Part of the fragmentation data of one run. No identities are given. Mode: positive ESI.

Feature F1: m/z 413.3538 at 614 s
153.1245, 28%; 214.2506, 30%; 267.1172, 24%; 301.1378, 18%; 303.1508, 25%; 349.1894, 20%; 372.1715, 29%; 395.7256, 33%; 396.3829, 25%; 410.4752, 84%; 410.7484, 26%; 411.2970, 24%; 411.4786, 100%

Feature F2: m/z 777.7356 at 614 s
177.1173, 46%; 226.9532, 97%; 234.1872, 51%; 252.8291, 51%; 260.2289, 100%; 265.9672, 41%; 277.1974, 41%; 285.2388, 43%; 287.1204, 43%; 294.9410, 55%; 309.1913, 57%; 312.2568, 48%; 366.9198, 43%; 371.1780, 49%; 371.8146, 44%; 389.2372, 49%; 389.3236, 49%; 391.3403, 52%; 393.3187, 51%; 413.2701, 84%; 430.9210, 45%; 456.8424, 54%; 472.8978, 47%; 495.3069, 47%; 510.8373, 45%; 674.8014, 41%; 723.5559, 54%; 765.7791, 41%; 773.4767, 61%; 774.4039, 53%; 774.9008, 43%; 775.4634, 89%; 775.5260, 46%; 775.5727, 45%; 775.6226, 47%; 775.6724, 41%

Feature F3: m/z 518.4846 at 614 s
244.9191, 52%; 255.0773, 57%; 267.9699, 55%; 270.3134, 51%; 284.8558, 72%; 313.0555, 60%; 316.0940, 60%; 352.0714, 54%; 360.1819, 64%; 361.1936, 91%; 362.1844, 69%; 362.7581, 57%; 362.9287, 87%; 373.3317, 55%; 394.7485, 66%; 405.8633, 85%; 413.2563, 87%; 414.3128, 79%; 417.2568, 63%; 429.2151, 78%; 442.3023, 42%; 451.3764, 58%; 453.4023, 67%; 473.3213, 57%; 474.3120, 100%; 476.2528, 78%; 485.2881, 69%; 488.3525, 67%; 505.2887, 48%; 515.2861, 67%; 515.3629, 58%; 516.2934, 90%; 516.3569, 75%

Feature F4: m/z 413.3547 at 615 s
109.1057, 35%; 110.1035, 26%; 150.1083, 41%; 177.1515, 31%; 186.2241, 30%; 195.1450, 26%; 209.0402, 26%; 236.9752, 26%; 249.1438, 33%; 271.1547, 28%; 297.8215, 33%; 301.1397, 100%; 301.9056, 34%; 302.1396, 28%; 303.1504, 27%; 312.7207, 26%; 343.1306, 22%; 371.1545, 28%; 372.1173, 26%; 372.1557, 27%; 380.2524, 32%; 381.3279, 24%; 394.3686, 27%; 395.1632, 28%; 395.3610, 27%; 410.4684, 67%; 411.1890, 30%; 411.2462, 32%; 411.2803, 28%; 411.4736, 68%

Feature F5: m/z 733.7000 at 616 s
158.9641, 31%; 204.9093, 36%; 226.9516, 100%; 227.9527, 26%; 242.9206, 36%; 252.8798, 20%; 253.8739, 31%; 267.1591, 32%; 294.9304, 29%; 312.2529, 41%; 315.1815, 29%; 320.8753, 32%; 350.8704, 33%; 362.9262, 27%; 363.9221, 27%; 377.2088, 39%; 422.9307, 40%; 430.9071, 60%; 455.3188, 28%; 461.9363, 32%; 494.7263, 27%; 574.8925, 27%; 600.1245, 34%; 605.8949, 29%; 610.3257, 27%; 637.5406, 27%; 684.7923, 28%; 692.8187, 27%; 702.8634, 35%; 729.5878, 33%; 730.4496, 30%; 731.4138, 24%; 731.4764, 34%; 731.5242, 36%; 731.7904, 21%

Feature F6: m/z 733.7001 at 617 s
158.9648, 100%; 174.9362, 21%; 205.0885, 19%; 216.9233, 19%; 226.9474, 26%; 237.9346, 18%; 249.1089, 21%; 249.1403, 26%; 250.8959, 23%; 253.0658, 26%; 265.9471, 22%; 294.9266, 42%; 327.2160, 24%; 362.9268, 57%; 364.9205, 23%; 379.9260, 22%; 409.3411, 31%; 430.9430, 36%; 468.5192, 22%; 495.5625, 21%; 495.8460, 22%; 498.8918, 41%; 501.2840, 22%; 515.8671, 19%; 527.0034, 23%; 595.8710, 19%; 596.1235, 20%; 596.8039, 22%; 601.9871, 21%; 629.3818, 22%; 663.4301, 27%; 664.8761, 19%; 709.8535, 21%; 729.6361, 21%; 730.6362, 24%; 731.4144, 23%

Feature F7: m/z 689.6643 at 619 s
47.0514, 44%; 129.9842, 41%; 158.9554, 41%; 177.1015, 44%; 226.9466, 100%; 227.9537, 33%; 236.9025, 43%; 242.9273, 53%; 243.9456, 52%; 252.8715, 36%; 265.9559, 41%; 269.2027, 33%; 282.2760, 49%; 320.8702, 43%; 346.9012, 35%; 347.8914, 35%; 362.9668, 45%; 397.3067, 43%; 413.2648, 47%; 420.8308, 45%; 420.8869, 77%; 434.2966, 39%; 469.9301, 33%; 620.5546, 33%; 634.3956, 59%; 665.7867, 34%; 685.5384, 39%; 686.3514, 34%; 686.4035, 38%; 686.4497, 36%; 686.6381, 36%; 687.2744, 38%; 687.3588, 70%; 687.4049, 40%; 687.4595, 78%; 687.5052, 49%

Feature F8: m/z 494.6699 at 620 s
158.9646, 30%; 190.1340, 19%; 225.0083, 15%; 226.9510, 100%; 242.2824, 24%; 243.1394, 25%; 256.2908, 13%; 270.3045, 16%; 271.3204, 13%; 283.1740, 20%; 289.9174, 14%; 294.9488, 21%; 302.9100, 14%; 336.7971, 13%; 339.8825, 16%; 362.9217, 30%; 375.8175, 20%; 395.7357, 17%; 414.2531, 15%; 424.9041, 15%; 427.2734, 18%; 437.2437, 13%; 447.9472, 13%; 452.2657, 18%; 453.7884, 18%; 463.2696, 26%; 471.7819, 19%; 490.8170, 13%; 490.8515, 14%; 492.3025, 14%; 492.5426, 44%; 492.7826, 13%

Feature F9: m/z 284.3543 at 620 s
114.1324, 100%; 129.9870, 56%; 134.0196, 53%; 199.0207, 74%; 239.1504, 56%

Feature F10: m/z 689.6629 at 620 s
133.0837, 36%; 135.0004, 36%; 158.9562, 31%; 175.0930, 50%; 179.0673, 31%; 207.0983, 37%; 213.0535, 54%; 221.1360, 33%; 226.9495, 44%; 265.9719, 32%; 270.9895, 34%; 285.8388, 31%; 286.0642, 31%; 304.9254, 33%; 305.8990, 31%; 346.9473, 33%; 349.2750, 44%; 352.7905, 36%; 384.1956, 37%; 401.9226, 30%; 401.9665, 57%; 408.8695, 45%; 421.9152, 33%; 430.9547, 36%; 465.2468, 49%; 481.2665, 31%; 500.3886, 36%; 523.2186, 37%; 573.3374, 34%; 610.9001, 39%; 626.7440, 39%; 686.5684, 31%; 687.0064, 36%; 687.3960, 38%; 687.4488, 100%; 687.4968, 79%

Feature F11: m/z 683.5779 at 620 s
158.9612, 47%; 197.9778, 36%; 210.0466, 44%; 215.0797, 46%; 221.1360, 49%; 226.9512, 75%; 232.9660, 45%; 259.0985, 50%; 263.1143, 40%; 265.9684, 42%; 270.9829, 41%; 271.1566, 50%; 280.8984, 51%; 303.0728, 50%; 330.2346, 36%; 349.1672, 45%; 349.2452, 39%; 371.2260, 45%; 379.9950, 42%; 460.8923, 40%; 468.7771, 43%; 486.9139, 43%; 487.3707, 46%; 488.3288, 42%; 529.6786, 38%; 547.9542, 37%; 567.8896, 48%; 592.8294, 37%; 598.3117, 45%; 613.3359, 40%; 617.3893, 37%; 617.4635, 37%; 667.5328, 100%; 680.4337, 53%; 681.4141, 48%; 681.5425, 33%

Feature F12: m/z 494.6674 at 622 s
157.1482, 10%; 158.9617, 13%; 161.0609, 8%; 170.0594, 15%; 183.1327, 10%; 226.9510, 100%; 226.9936, 10%; 240.2634, 8%; 242.2857, 24%; 243.2862, 11%; 270.3217, 17%; 280.8928, 11%; 288.9230, 12%; 294.9472, 13%; 301.0509, 9%; 312.9246, 10%; 362.9303, 18%; 379.7483, 11%; 398.7035, 8%; 402.7704, 9%; 417.2339, 12%; 427.2836, 17%; 446.9094, 10%; 453.7648, 10%; 455.2939, 10%; 455.3236, 20%; 463.2661, 15%; 463.7710, 9%; 468.3052, 9%; 472.0588, 9%; 492.2917, 17%; 492.5147, 8%; 492.5507, 20%

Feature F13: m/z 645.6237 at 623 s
138.1424, 57%; 158.9643, 72%; 226.9478, 43%; 227.9617, 58%; 228.9482, 47%; 242.9263, 51%; 257.9286, 47%; 293.2138, 85%; 306.8893, 54%; 362.9283, 55%; 375.9502, 51%; 385.1767, 50%; 404.9260, 41%; 430.9268, 100%; 441.3198, 55%; 444.8674, 49%; 459.2637, 54%; 504.9543, 51%; 525.4395, 78%; 574.3453, 69%; 582.1829, 55%; 599.5411, 61%; 602.4435, 49%; 642.3779, 54%; 642.4233, 82%; 642.4957, 65%; 642.9345, 88%; 643.3547, 82%; 643.4446, 62%; 643.4925, 63%

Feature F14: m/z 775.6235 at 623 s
158.9668, 62%; 226.9495, 40%; 227.2083, 28%; 275.1169, 32%; 298.9108, 26%; 301.2097, 28%; 305.9594, 31%; 333.9380, 35%; 336.9336, 26%; 345.0019, 34%; 387.3275, 36%; 401.9362, 27%; 426.0385, 38%; 430.9086, 42%; 437.7198, 28%; 447.8142, 38%; 483.3134, 30%; 506.5518, 28%; 570.7935, 28%; 571.0836, 30%; 582.1252, 30%; 584.2732, 28%; 634.8974, 26%; 644.8835, 36%; 655.5157, 100%; 656.5043, 41%; 660.2899, 32%; 660.8422, 26%; 707.4597, 27%; 711.4415, 26%; 744.5057, 30%; 771.4908, 99%; 772.4913, 50%; 772.5485, 53%; 772.7564, 30%; 773.3815, 33%

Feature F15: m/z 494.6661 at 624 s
117.1543, 18%; 121.1025, 18%; 149.0200, 16%; 158.9660, 24%; 226.9499, 100%; 239.1487, 20%; 242.2819, 26%; 256.9489, 16%; 270.3132, 19%; 271.3187, 27%; 280.8900, 20%; 285.7833, 19%; 288.9218, 37%; 289.9051, 40%; 292.9554, 31%; 294.9388, 25%; 320.2323, 22%; 323.3018, 17%; 357.8936, 19%; 362.9267, 34%; 365.8422, 18%; 425.1936, 16%; 427.2810, 24%; 429.2982, 30%; 436.0404, 18%; 448.7798, 17%; 454.7896, 16%; 460.2159, 22%; 463.7785, 18%; 471.1682, 21%; 471.7966, 25%; 491.2159, 21%; 492.3107, 55%; 492.5043, 18%; 492.5470, 61%; 492.7562, 17%

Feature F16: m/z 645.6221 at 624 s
112.0846, 32%; 158.9646, 53%; 184.8883, 36%; 200.9436, 43%; 226.9452, 54%; 254.2006, 31%; 261.1989, 33%; 270.9746, 58%; 282.3358, 47%; 303.8960, 37%; 306.8997, 40%; 336.8429, 35%; 341.3423, 39%; 366.0858, 38%; 371.1591, 32%; 372.1679, 31%; 382.8495, 32%; 383.1572, 35%; 400.9084, 34%; 415.1725, 35%; 444.8640, 33%; 446.9270, 34%; 455.0612, 42%; 456.8414, 41%; 488.8549, 31%; 498.8837, 34%; 560.2606, 25%; 576.3653, 41%; 578.8424, 32%; 614.9036, 37%; 642.4258, 36%; 642.8953, 34%; 643.3635, 100%; 643.4857, 32%; 643.5967, 32%; 643.8795, 32%

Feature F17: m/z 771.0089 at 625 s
132.9904, 18%; 133.0963, 18%; 158.9613, 33%; 200.9577, 16%; 226.9519, 100%; 227.9561, 21%; 228.9516, 23%; 362.9258, 34%; 363.1754, 17%; 364.9521, 21%; 367.2746, 15%; 378.1725, 17%; 430.9077, 46%; 432.9339, 16%; 466.5336, 15%; 498.9048, 26%; 542.9061, 15%; 566.4247, 17%; 566.8931, 33%; 568.9183, 19%; 596.8607, 18%; 604.3068, 17%; 633.8912, 16%; 634.8695, 46%; 635.8849, 26%; 637.9203, 20%; 655.3611, 17%; 673.5483, 18%; 701.8280, 19%; 702.8524, 16%; 703.2836, 19%; 727.2349, 18%; 763.1908, 17%; 767.4970, 21%; 768.0799, 16%; 769.1721, 17%

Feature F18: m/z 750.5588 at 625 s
129.9834, 4%; 226.9479, 9%; 243.9515, 4%; 265.9510, 4%; 270.9771, 5%; 285.8172, 3%; 320.8632, 4%; 329.2396, 4%; 428.1162, 5%; 465.2542, 6%; 493.3664, 3%; 499.2664, 3%; 583.8804, 4%; 604.9337, 4%; 631.4189, 5%; 643.3854, 3%; 653.3309, 6%; 673.5155, 6%; 683.4363, 5%; 693.3550, 7%; 694.3383, 6%; 695.3604, 7%; 696.3544, 4%; 709.3821, 100%; 709.6890, 4%; 710.3848, 55%; 710.5955, 4%; 711.3820, 100%; 711.5254, 4%; 712.1507, 5%; 712.3821, 15%; 713.3812, 7%; 714.6358, 3%; 747.8592, 4%; 748.8527, 3%; 750.5628, 4%

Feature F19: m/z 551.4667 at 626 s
150.1250, 68%; 165.0938, 71%; 171.0733, 67%; 254.2865, 52%; 260.0941, 64%; 262.2541, 83%; 263.2710, 77%; 265.9575, 52%; 271.0895, 72%; 278.2221, 79%; 282.2659, 55%; 345.9149, 53%; 361.1499, 49%; 417.9018, 79%; 465.2453, 57%; 466.2677, 53%; 472.4449, 48%; 478.2712, 51%; 481.2693, 100%; 507.4134, 56%; 532.5065, 51%; 534.5566, 49%; 548.3362, 51%

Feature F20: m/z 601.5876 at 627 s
142.9709, 37%; 158.9658, 47%; 197.9756, 36%; 200.9543, 44%; 201.0672, 47%; 216.8318, 40%; 226.9516, 100%; 227.9494, 73%; 230.9332, 44%; 233.1276, 45%; 265.9575, 29%; 291.1490, 35%; 317.2296, 35%; 400.8793, 35%; 401.2618, 45%; 423.7986, 41%; 443.2107, 45%; 463.9015, 37%; 469.2567, 32%; 532.1237, 32%; 559.9622, 28%; 569.1777, 36%; 598.4204, 35%; 599.0631, 36%; 599.1898, 34%; 599.2677, 33%; 599.3294, 65%; 599.3853, 36%; 599.4256, 40%

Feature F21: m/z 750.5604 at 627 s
158.9647, 6%; 223.0076, 3%; 255.1906, 4%; 257.9315, 5%; 264.0195, 3%; 265.9564, 4%; 369.7831, 4%; 382.0041, 4%; 402.8458, 3%; 419.1947, 4%; 430.9146, 4%; 489.2099, 4%; 566.8919, 3%; 613.3682, 3%; 615.4125, 3%; 653.3011, 7%; 655.3218, 4%; 673.5238, 4%; 684.8405, 3%; 685.4446, 3%; 693.3433, 9%; 694.3386, 6%; 698.4617, 4%; 709.3789, 100%; 709.9265, 4%; 710.3828, 56%; 711.3762, 69%; 712.3840, 12%; 713.4033, 6%; 716.8550, 3%; 746.8486, 4%; 747.8535, 5%

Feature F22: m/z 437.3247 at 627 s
63.9121, 41%; 125.1268, 41%; 252.8818, 43%; 286.3007, 52%; 298.3499, 51%; 320.8620, 100%; 383.1678, 41%; 388.9970, 46%; 399.2078, 40%; 433.6947, 38%; 434.1838, 55%; 434.2961, 26%; 434.7614, 48%; 435.1795, 43%

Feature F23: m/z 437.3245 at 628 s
135.0004, 56%; 184.8810, 52%; 197.9723, 70%; 226.9496, 64%; 233.0268, 62%; 252.8693, 100%; 269.0344, 53%; 300.9601, 49%; 303.2253, 62%; 315.1485, 49%; 320.8561, 85%; 320.8932, 52%; 371.1574, 47%; 388.8578, 55%; 405.7214, 55%; 419.2303, 71%; 421.3503, 48%; 422.8396, 67%; 434.2129, 62%; 434.2776, 52%; 435.1411, 51%; 435.2075, 62%; 435.3113, 58%

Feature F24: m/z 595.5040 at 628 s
155.0643, 34%; 158.9601, 35%; 177.1104, 31%; 184.8891, 34%; 226.9536, 34%; 252.8749, 68%; 307.2195, 29%; 313.3108, 48%; 321.8742, 30%; 327.1756, 34%; 327.2080, 30%; 330.7303, 36%; 331.1791, 31%; 362.9270, 36%; 388.8600, 43%; 389.8678, 34%; 396.0605, 33%; 441.3684, 40%; 449.8065, 31%; 457.8524, 44%; 462.8895, 34%; 464.5220, 31%; 475.2053, 32%; 506.5500, 32%; 524.8178, 27%; 525.2894, 100%; 526.2767, 29%; 526.3822, 29%; 530.8563, 31%; 547.2839, 45%; 555.4509, 34%; 563.8437, 34%; 565.4418, 30%; 579.4745, 29%; 580.4893, 52%

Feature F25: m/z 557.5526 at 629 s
116.0515, 40%; 132.9828, 56%; 165.0135, 46%; 175.9656, 57%; 176.0554, 41%; 216.9222, 61%; 226.9436, 41%; 285.1732, 48%; 287.8170, 45%; 361.0984, 44%; 366.3390, 35%; 369.8626, 36%; 371.2223, 56%; 420.8983, 37%; 422.8819, 56%; 424.9904, 38%; 444.8868, 35%; 451.0016, 42%; 488.8083, 34%; 496.9940, 45%; 505.9769, 41%; 515.3008, 36%; 515.3339, 37%; 553.8529, 37%; 555.3047, 100%; 555.3795, 95%

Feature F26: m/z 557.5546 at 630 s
166.8592, 48%; 179.0409, 56%; 226.9527, 100%; 230.1444, 45%; 230.9299, 49%; 270.3318, 49%; 276.1270, 66%; 284.8141, 71%; 284.9215, 62%; 288.9135, 45%; 371.2264, 60%; 388.0121, 57%; 391.1579, 48%; 393.2188, 52%; 394.6879, 56%; 434.5025, 45%; 446.7063, 62%; 466.1835, 55%; 491.3107, 52%; 499.2638, 57%; 517.3192, 56%; 554.3159, 49%; 554.5748, 49%; 555.2888, 69%; 555.3876, 44%; 555.4441, 45%

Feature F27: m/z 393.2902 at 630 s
158.9639, 49%; 195.1172, 37%; 204.0858, 53%; 226.9648, 46%; 245.2229, 49%; 281.0889, 60%; 390.3044, 42%; 391.1933, 49%; 391.2760, 43%; 391.6893, 53%; 393.2891, 100%

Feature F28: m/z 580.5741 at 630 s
106.9445, 55%; 174.9379, 65%; 184.8839, 51%; 185.8890, 53%; 200.1228, 78%; 226.9507, 100%; 242.9288, 68%; 262.8758, 65%; 284.2967, 53%; 294.9430, 63%; 305.9098, 62%; 306.9079, 86%; 310.9172, 66%; 311.0049, 51%; 316.1032, 57%; 374.8967, 55%; 377.9890, 69%; 397.9162, 69%; 420.7232, 57%; 442.8708, 51%; 446.8872, 53%; 484.2224, 62%; 507.4286, 63%; 508.3388, 53%; 522.6074, 62%; 529.0383, 53%; 536.5723, 65%; 537.4698, 49%; 562.4543, 53%; 563.4474, 54%; 564.4700, 59%; 573.6335, 53%; 577.8972, 61%; 578.3947, 59%; 578.6313, 50%; 578.6771, 55%

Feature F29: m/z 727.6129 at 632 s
138.0857, 52%; 156.1017, 61%; 158.9662, 92%; 162.9445, 63%; 173.0715, 55%; 226.9511, 100%; 241.2041, 67%; 249.9330, 52%; 252.8858, 72%; 275.1158, 72%; 281.0585, 52%; 298.9130, 65%; 306.8887, 59%; 308.8894, 65%; 317.2252, 65%; 357.0150, 63%; 362.9184, 59%; 364.3232, 60%; 453.2480, 60%; 453.8963, 53%; 460.9307, 80%; 465.2254, 56%; 522.6043, 52%; 522.7499, 53%; 522.8682, 71%; 524.4390, 79%; 524.8279, 56%; 525.8480, 56%; 590.8544, 76%; 601.3282, 56%; 652.2792, 57%; 662.7898, 56%; 685.4233, 59%; 686.4351, 83%; 723.5108, 59%; 724.5235, 87%

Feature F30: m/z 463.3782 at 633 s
184.8913, 54%; 198.2238, 53%; 226.9518, 54%; 240.2681, 63%; 242.2836, 66%; 254.2683, 47%; 257.0713, 54%; 282.8152, 50%; 291.2256, 50%; 299.8488, 54%; 312.0047, 59%; 368.1759, 55%; 373.2059, 72%; 393.1976, 100%; 393.2317, 95%; 393.8765, 53%; 394.3189, 79%; 395.2124, 57%; 398.9752, 53%; 423.3254, 51%; 430.9165, 62%; 435.2063, 51%; 440.2393, 80%; 441.0036, 75%; 460.2208, 53%; 460.2621, 46%; 461.1805, 82%; 461.2520, 46%; 461.3160, 43%

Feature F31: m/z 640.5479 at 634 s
124.9722, 71%; 164.9231, 79%; 171.1337, 74%; 174.9314, 60%; 226.9543, 57%; 227.1941, 62%; 242.9271, 84%; 298.9802, 78%; 299.0765, 66%; 304.9723, 81%; 311.2941, 76%; 336.9268, 69%; 343.2306, 78%; 362.9206, 66%; 365.0773, 95%; 372.9549, 60%; 411.3010, 71%; 436.7588, 64%; 436.9543, 64%; 452.2505, 64%; 459.2807, 66%; 475.0073, 67%; 513.2551, 62%; 569.1777, 62%; 569.3185, 83%; 570.3153, 93%; 574.3734, 60%; 586.7858, 62%; 637.5455, 100%; 638.3868, 62%; 638.5498, 72%; 638.9137, 69%

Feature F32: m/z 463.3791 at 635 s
210.0916, 92%; 226.9483, 73%; 227.9536, 88%; 232.1242, 78%; 242.2840, 75%; 262.8643, 84%; 276.1615, 92%; 289.1773, 96%; 307.1549, 92%; 311.2906, 73%; 337.1762, 75%; 338.1514, 100%; 375.2101, 78%; 393.2138, 59%; 399.2443, 73%; 419.1464, 84%; 460.3943, 71%; 461.1915, 69%

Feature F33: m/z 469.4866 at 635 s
129.9847, 12%; 172.1141, 13%; 187.0562, 13%; 189.0145, 12%; 200.9494, 18%; 206.0469, 14%; 210.8876, 11%; 226.9415, 10%; 236.8644, 11%; 243.2830, 12%; 265.9600, 28%; 302.0940, 14%; 308.8929, 10%; 318.8937, 10%; 333.9482, 10%; 335.8235, 10%; 352.7985, 11%; 375.8643, 9%; 388.0316, 11%; 390.2178, 12%; 391.3625, 12%; 400.1737, 18%; 403.2685, 9%; 413.2549, 10%; 415.8924, 12%; 420.9189, 11%; 426.2712, 10%; 427.2743, 25%; 429.2863, 10%; 432.4185, 9%; 466.3205, 22%; 466.5313, 73%; 466.8322, 12%; 467.2376, 27%; 467.4598, 12%; 467.5343, 100%

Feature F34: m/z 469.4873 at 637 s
108.0810, 16%; 158.9634, 17%; 161.1598, 16%; 221.9690, 13%; 243.2735, 16%; 258.2735, 18%; 265.9616, 26%; 266.9648, 14%; 271.3210, 16%; 288.0302, 14%; 289.0847, 17%; 299.1785, 14%; 325.1599, 14%; 373.2108, 16%; 408.9661, 14%; 409.1955, 12%; 427.2834, 21%; 428.2800, 16%; 437.3934, 12%; 445.2055, 15%; 466.5346, 100%; 466.7794, 13%; 467.2846, 18%; 467.3311, 18%; 467.5352, 92%

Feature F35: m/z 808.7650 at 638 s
158.9610, 19%; 187.0365, 25%; 200.9548, 25%; 202.9852, 20%; 210.0419, 24%; 226.9461, 100%; 262.2638, 29%; 264.9189, 22%; 265.9629, 22%; 271.0788, 24%; 294.9391, 41%; 306.8959, 27%; 325.0528, 23%; 329.2525, 25%; 363.9270, 15%; 369.0216, 21%; 385.1718, 18%; 430.9427, 25%; 498.2989, 18%; 538.9304, 18%; 540.8973, 21%; 541.9158, 22%; 566.8949, 19%; 578.9154, 19%; 592.5336, 19%; 608.8753, 18%; 609.8832, 17%; 624.7662, 14%; 646.5186, 24%; 673.8661, 43%; 676.8636, 19%; 784.5117, 22%; 805.4840, 19%; 805.6164, 15%; 806.4794, 18%; 806.7026, 20%

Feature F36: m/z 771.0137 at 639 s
90.9723, 12%; 122.0930, 15%; 133.1084, 17%; 158.9630, 33%; 186.2272, 16%; 226.9493, 100%; 243.2130, 15%; 251.2089, 13%; 261.2448, 24%; 294.9389, 19%; 325.2082, 14%; 325.2369, 16%; 355.2877, 13%; 362.9232, 45%; 420.8921, 13%; 427.2884, 13%; 430.9164, 64%; 431.9167, 19%; 498.9053, 76%; 499.9095, 20%; 566.8854, 65%; 567.8734, 15%; 588.5321, 20%; 589.5384, 17%; 634.8768, 40%; 685.2728, 13%; 699.4191, 18%; 702.8538, 19%; 703.0864, 13%; 750.1891, 15%; 750.5958, 16%; 751.6284, 18%; 767.5413, 26%; 768.5544, 14%; 768.6033, 12%; 769.4828, 20%

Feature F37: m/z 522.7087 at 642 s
131.1053, 39%; 142.9727, 31%; 184.8892, 49%; 217.1210, 42%; 226.9551, 32%; 252.8866, 60%; 265.9585, 35%; 270.3120, 100%; 271.3277, 43%; 298.3623, 32%; 315.1584, 41%; 315.8794, 41%; 320.8675, 89%; 345.1700, 38%; 356.1765, 49%; 362.9175, 33%; 388.8529, 66%; 388.9482, 31%; 402.8280, 37%; 441.2896, 34%; 446.0912, 34%; 448.2876, 33%; 455.3040, 52%; 455.3805, 37%; 456.8394, 37%; 464.4995, 31%; 468.5351, 51%; 480.1837, 32%; 485.7897, 34%; 485.8511, 34%; 487.2820, 41%; 503.3118, 34%; 509.3966, 33%; 520.3445, 52%; 520.5818, 57%; 520.6323, 36%

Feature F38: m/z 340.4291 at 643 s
177.1126, 77%; 209.1532, 100%; 217.1064, 100%; 272.9480, 67%; 301.2022, 79%; 326.1787, 79%; 327.2144, 90%

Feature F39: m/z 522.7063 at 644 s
184.8887, 27%; 203.9202, 22%; 252.8745, 22%; 270.3107, 77%; 270.9790, 37%; 271.3172, 32%; 280.7310, 26%; 284.2559, 23%; 298.3450, 23%; 306.7410, 23%; 318.8532, 27%; 320.8674, 53%; 327.2053, 27%; 347.1689, 25%; 388.8500, 59%; 436.5065, 23%; 437.2218, 27%; 441.2964, 45%; 442.2954, 24%; 455.3029, 24%; 455.3394, 31%; 456.8323, 31%; 457.2971, 22%; 457.8207, 24%; 475.0739, 26%; 476.9492, 23%; 485.7807, 34%; 486.2983, 26%; 488.2924, 27%; 515.8430, 26%; 519.4737, 23%; 520.3133, 26%; 520.5825, 100%; 520.8033, 26%; 521.1946, 23%

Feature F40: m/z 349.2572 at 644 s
201.0718, 44%; 214.0184, 48%; 226.9520, 52%; 253.9543, 51%; 264.8173, 51%; 265.9648, 61%; 284.1083, 51%; 346.9724, 56%; 347.1264, 100%; 347.1670, 44%

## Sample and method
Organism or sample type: Cyanobacteria
Mass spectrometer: maXis
Preparation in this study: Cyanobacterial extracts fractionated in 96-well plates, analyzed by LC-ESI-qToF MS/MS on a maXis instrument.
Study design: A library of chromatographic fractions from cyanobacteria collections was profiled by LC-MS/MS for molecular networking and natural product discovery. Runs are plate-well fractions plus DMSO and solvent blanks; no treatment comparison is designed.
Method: LC-ESI-qToF MS/MS, maXis
Data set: Cyanobacteria
MassIVE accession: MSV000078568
